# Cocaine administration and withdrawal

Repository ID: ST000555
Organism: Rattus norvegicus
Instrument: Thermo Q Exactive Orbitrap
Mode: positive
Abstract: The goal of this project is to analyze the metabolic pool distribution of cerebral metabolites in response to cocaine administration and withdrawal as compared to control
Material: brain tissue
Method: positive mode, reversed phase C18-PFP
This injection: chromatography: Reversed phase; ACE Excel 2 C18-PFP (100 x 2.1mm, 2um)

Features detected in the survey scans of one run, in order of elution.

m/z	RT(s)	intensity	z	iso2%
413.9	111	1.9e5	1	9
174.2	112	2.4e7	1	1
347.0	112	7.5e5	1	3
346.2	112	2.0e5	-	-
173.4	112	2.0e6	-	-
247.2	112	2.4e5	1	-
338.9	113	2.6e5	-	-
166.1	113	3.7e7	1	1
330.9	113	1.4e6	1	-
120.2	113	1.6e5	1	-
330.2	113	2.0e5	-	-
441.7	113	1.6e5	1	12
198.1	114	3.3e6	1	1
328.1	115	2.6e6	1	-
360.2	115	3.0e5	1	-
428.7	117	2.3e5	-	-
519.9	118	7.0e5	1	7
269.1	118	4.6e5	1	9
196.1	118	3.4e5	1	-
96.0	120	2.0e5	-	-
594.0	121	2.1e5	1	8
220.1	122	5.2e6	1	2
438.7	122	5.1e5	1	-
460.9	122	1.9e5	1	20
384.2	122	8.5e5	1	-
473.4	123	2.2e5	1	-
630.6	123	1.7e5	1	11
374.2	123	1.7e5	-	-
358.0	123	2.5e6	1	4
714.9	123	7.8e5	1	9
376.0	123	2.1e5	1	-
342.1	124	2.2e5	1	-
316.3	124	2.1e5	1	-
189.1	125	2.7e5	1	-
416.8	127	1.8e5	-	-
469.4	128	9.4e5	-	-
625.4	128	5.8e5	-	-
375.8	128	2.6e5	1	-
96.0	128	1.8e5	-	-
357.9	128	2.7e5	1	-
520.0	128	2.6e5	-	-
162.1	129	2.6e5	-	-
316.2	130	1.8e5	1	-
227.2	131	2.1e5	-	-
367.1	132	9.0e5	1	4
210.1	133	1.8e7	1	2
419.0	133	6.4e5	1	7
196.1	133	9.0e5	1	-
404.9	133	4.1e5	1	4
418.1	133	1.8e5	-	-
413.9	133	6.5e5	1	-
399.9	133	2.8e5	1	-
205.1	134	3.5e7	1	1
408.9	134	2.3e6	1	5
471.9	134	4.1e5	1	-
188.1	134	2.4e5	1	-
707.1	134	2.3e5	-	-
256.1	134	1.7e5	-	-
431.2	136	1.7e5	-	-
494.9	137	1.9e5	-	-
465.0	137	9.1e5	-	-
696.4	137	2.0e5	-	-
696.8	138	2.5e5	1	-
95.8	138	2.0e5	-	-
316.3	138	1.8e5	1	6
459.6	139	1.7e5	-	-
508.0	141	3.8e5	-	-
130.2	142	3.2e6	1	-
593.2	142	3.3e5	-	-
445.1	142	2.4e5	1	7
146.1	144	3.6e5	1	-
118.2	146	2.9e5	-	-
616.7	147	2.9e5	1	-
114.2	148	4.6e5	1	-
300.1	148	3.8e5	1	-
95.8	148	1.7e5	-	-
237.0	148	1.7e5	1	-
427.0	149	3.4e5	1	-
596.2	149	2.5e5	1	-
227.2	150	3.9e5	-	-
440.3	150	2.3e5	1	-
435.8	151	2.9e5	1	-
653.1	151	1.9e5	1	-
469.6	151	1.4e6	-	-
703.7	151	6.4e5	1	3
197.1	152	7.5e5	-	-
198.1	152	2.7e5	1	10
486.6	152	2.2e5	-	-
536.1	153	1.8e5	1	22
416.1	153	1.2e6	1	-
598.0	153	2.1e5	-	-
169.2	154	9.1e6	-	-
186.0	154	2.6e6	-	-
170.2	154	2.2e6	1	-
336.7	154	1.3e6	1	-
187.0	154	6.7e5	1	-
359.0	154	6.1e5	-	-
360.0	154	2.6e5	-	-
358.0	154	2.3e5	-	-
191.2	154	2.3e5	1	-
